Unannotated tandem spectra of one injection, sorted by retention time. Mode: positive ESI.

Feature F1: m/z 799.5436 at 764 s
mz <- c(146.9801, 184.0732, 185.0765, 195.0013, 337.2768, 459.2411, 597.4874, 603.5322, 619.4636, 626.5217, 655.5666, 656.5741, 743.4590, 795.5071, 795.6104, 796.6159, 797.5345, 797.6175)
intensity <- c(33, 100, 15, 39, 8, 7, 7, 7, 20, 10, 11, 9, 7, 12, 7, 30, 19, 15)

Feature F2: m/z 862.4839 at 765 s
mz <- c(135.1168, 146.9814, 176.9933, 184.0727, 185.0742, 198.9733, 199.9821, 216.9839, 283.0179, 327.2269, 511.2391, 515.2696, 537.2511, 543.4264, 603.5247, 793.4972, 794.4955, 795.4909)
intensity <- c(7, 18, 7, 88, 12, 100, 7, 14, 7, 6, 7, 6, 11, 5, 6, 65, 24, 11)

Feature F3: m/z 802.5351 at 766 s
mz <- c(124.9986, 146.9806, 184.0732, 185.0774, 619.4683, 802.5300)
intensity <- c(4, 10, 100, 4, 5, 16)

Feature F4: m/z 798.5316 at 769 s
mz <- c(146.9819, 184.0718, 185.0767, 195.0025, 198.9740, 247.2417, 460.2484, 605.5344, 619.4688, 625.5229, 655.5664, 656.5715, 782.5619, 783.5590, 786.6124, 794.6013, 796.6084, 798.5327)
intensity <- c(18, 100, 8, 71, 14, 8, 7, 15, 11, 9, 11, 13, 11, 8, 11, 14, 20, 26)

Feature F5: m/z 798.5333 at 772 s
mz <- c(146.9816, 184.0726, 195.0028, 603.5339, 604.5309, 605.5410, 619.4648, 625.5166, 655.5617, 656.5706, 782.5747, 786.5990, 787.5992, 794.5969, 795.5121, 795.5987, 796.6215, 798.5408)
intensity <- c(39, 100, 56, 11, 8, 19, 9, 12, 9, 7, 8, 19, 14, 10, 8, 15, 31, 39)

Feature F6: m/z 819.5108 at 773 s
mz <- c(95.0842, 125.0042, 146.9819, 184.0732, 185.0765, 194.9997, 198.9714, 216.9825, 339.2875, 627.5281, 628.5363, 693.4559, 760.5795, 802.5101, 808.5912, 816.5944, 817.5676, 819.5139)
intensity <- c(9, 7, 9, 100, 13, 6, 26, 8, 8, 21, 20, 5, 9, 5, 7, 9, 6, 36)

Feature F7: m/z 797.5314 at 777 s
mz <- c(124.9985, 146.9820, 184.0737, 195.0028, 198.9718, 265.2541, 603.5351, 604.5350, 605.5362, 655.5670, 782.5664, 786.5965, 787.5987, 793.4968, 794.4985, 794.6107, 795.6166, 797.5314)
intensity <- c(4, 10, 100, 27, 11, 5, 8, 17, 6, 5, 7, 10, 5, 5, 7, 13, 9, 24)

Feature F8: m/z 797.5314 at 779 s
mz <- c(146.9821, 184.0741, 185.0758, 195.0036, 198.9725, 339.2899, 341.3040, 603.5278, 604.5346, 605.5437, 655.5679, 782.5697, 786.6095, 793.4896, 794.4923, 794.6108, 795.6071, 797.5335)
intensity <- c(10, 100, 5, 36, 6, 6, 5, 8, 13, 11, 8, 8, 16, 5, 8, 14, 13, 40)

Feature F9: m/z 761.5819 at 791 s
mz <- c(124.9977, 184.0722, 185.0745, 757.5494, 761.5845)
intensity <- c(6, 100, 9, 5, 17)

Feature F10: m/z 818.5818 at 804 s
mz <- c(124.9998, 146.9825, 184.0737, 185.0768, 339.2847, 629.5428, 633.4892, 634.4788, 645.4824, 646.4926, 757.5224, 769.4707, 804.5510, 806.5718, 807.5687, 808.5828, 816.5802, 818.5936)
intensity <- c(6, 8, 100, 16, 5, 6, 6, 5, 7, 7, 6, 6, 15, 13, 8, 11, 20, 7)

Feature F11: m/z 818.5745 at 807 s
mz <- c(146.9817, 184.0733, 185.0758, 630.5576, 633.5098, 645.4824, 646.4770, 757.4909, 769.4739, 786.5864, 804.5532, 805.5488, 806.5665, 808.5809, 809.5803, 810.5970, 815.6971, 816.5864)
intensity <- c(11, 100, 14, 5, 7, 9, 5, 9, 7, 5, 17, 7, 13, 11, 7, 5, 5, 14)

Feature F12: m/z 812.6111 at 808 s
mz <- c(146.9810, 184.0735, 185.0760, 808.5798, 809.5811, 810.5903, 812.6166)
intensity <- c(4, 100, 14, 18, 20, 9, 8)

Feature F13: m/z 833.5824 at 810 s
mz <- c(146.9790, 184.0720, 185.0751, 829.5489, 830.5537, 831.5602, 833.5800)
intensity <- c(7, 100, 5, 5, 10, 5, 22)

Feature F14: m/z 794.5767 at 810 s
mz <- c(146.9804, 184.0721, 185.0756, 339.2850, 782.5634, 792.5819, 794.5867)
intensity <- c(7, 100, 5, 5, 8, 9, 12)

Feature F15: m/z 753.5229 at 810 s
mz <- c(184.0726)
intensity <- c(100)

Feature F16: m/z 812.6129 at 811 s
mz <- c(146.9807, 184.0731, 185.0751, 808.5789, 809.5791, 810.5874, 812.6129)
intensity <- c(6, 100, 9, 17, 21, 12, 10)

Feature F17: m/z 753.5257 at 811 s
mz <- c(184.0735)
intensity <- c(100)

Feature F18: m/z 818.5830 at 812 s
mz <- c(146.9814, 184.0724, 185.0733, 569.4516, 621.4787, 630.5458, 645.4771, 752.5070, 782.5802, 804.5536, 805.5437, 806.5674, 808.5670, 809.5843, 814.5937, 814.6795, 816.5852, 818.5895)
intensity <- c(33, 100, 20, 6, 13, 6, 6, 8, 8, 21, 7, 9, 12, 7, 7, 6, 25, 13)

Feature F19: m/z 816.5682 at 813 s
mz <- c(146.9813, 184.0725, 185.0772, 645.4785, 752.5176, 804.5484, 805.5486, 806.5742, 808.5827, 812.6151, 813.6221, 814.5707, 814.6224, 814.6706, 816.5706)
intensity <- c(18, 100, 6, 5, 5, 20, 7, 6, 4, 8, 14, 7, 5, 7, 11)

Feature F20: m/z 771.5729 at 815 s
mz <- c(124.9989, 146.9816, 184.0732, 185.0746, 195.0086, 340.2899, 626.5140, 767.5655, 768.5581, 769.5505, 771.5685)
intensity <- c(11, 8, 100, 12, 7, 4, 6, 7, 12, 10, 12)

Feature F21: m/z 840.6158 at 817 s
mz <- c(146.9816, 184.0725, 185.0787, 186.0735, 600.5070, 621.4801, 622.4676, 782.5663, 783.5749, 804.5476, 805.5431, 806.5523, 807.5538, 808.5752, 836.6091, 837.6116, 838.5491)
intensity <- c(24, 100, 8, 8, 9, 21, 10, 37, 9, 38, 14, 10, 9, 7, 11, 10, 5)

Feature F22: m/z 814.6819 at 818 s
mz <- c(124.9993, 146.9814, 166.0632, 184.0732, 185.0755, 186.0771, 804.5528, 811.6055, 812.6118, 814.6842)
intensity <- c(5, 12, 4, 100, 10, 5, 5, 5, 35, 10)

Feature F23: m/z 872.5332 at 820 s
mz <- c(146.9805, 313.2718, 489.2321, 599.5001, 600.4953, 601.5086, 621.4806, 621.5627, 622.4816, 623.4884, 745.4735, 746.4771, 747.4821, 804.5416, 805.5468, 806.5496, 808.5646, 872.5298)
intensity <- c(75, 10, 7, 21, 7, 8, 75, 9, 45, 12, 27, 20, 6, 97, 69, 12, 7, 100)

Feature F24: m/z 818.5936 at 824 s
mz <- c(125.0005, 146.9823, 184.0727, 185.0752, 185.9911, 313.2738, 547.4731, 569.4735, 621.4821, 622.4709, 623.5010, 804.5494, 806.5688, 814.5600, 814.6707, 815.6862, 816.5764, 818.6026)
intensity <- c(6, 20, 100, 18, 6, 8, 6, 5, 8, 7, 8, 28, 5, 6, 9, 5, 13, 18)

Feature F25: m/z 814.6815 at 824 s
mz <- c(146.9805, 184.0726, 185.0754, 804.5548, 810.5946, 811.6031, 812.6070, 814.6813)
intensity <- c(8, 100, 14, 6, 8, 5, 21, 7)

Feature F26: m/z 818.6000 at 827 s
mz <- c(146.9804, 184.0732, 185.0761, 186.0783, 621.4789, 622.4839, 647.4969, 757.4833, 782.5821, 783.5560, 804.5575, 805.5504, 814.6823, 815.6874, 816.5867, 816.6953, 818.6058)
intensity <- c(17, 100, 28, 6, 5, 5, 7, 6, 9, 8, 19, 16, 7, 9, 11, 11, 10)

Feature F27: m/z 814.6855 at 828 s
mz <- c(146.9823, 184.0736, 185.0762, 186.0770, 804.5464, 805.5579, 810.5860, 811.5981, 812.6169, 814.6821)
intensity <- c(6, 100, 6, 5, 13, 7, 6, 7, 20, 11)

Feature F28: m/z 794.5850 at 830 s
mz <- c(146.9791, 184.0707, 185.0732, 621.4742, 782.5567, 783.5597, 784.5620, 791.5662, 792.5726)
intensity <- c(10, 100, 10, 7, 27, 16, 5, 5, 4)

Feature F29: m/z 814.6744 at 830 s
mz <- c(146.9800, 184.0703, 185.0742, 804.5480, 810.5792, 811.5740, 812.6069, 814.6682)
intensity <- c(10, 100, 10, 8, 8, 8, 15, 6)

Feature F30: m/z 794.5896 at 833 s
mz <- c(146.9794, 184.0714, 185.0744, 621.4774, 782.5591, 783.5611, 794.5958)
intensity <- c(9, 100, 10, 10, 21, 12, 7)

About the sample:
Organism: Homo sapiens
Instrument: maXis
Sample: material: lung tissue; clinical group: cystic fibrosis; extract: ethyl acetate:methanol:water 2:2:1
Dataset: Cystic Fibrosis Human lung tissue
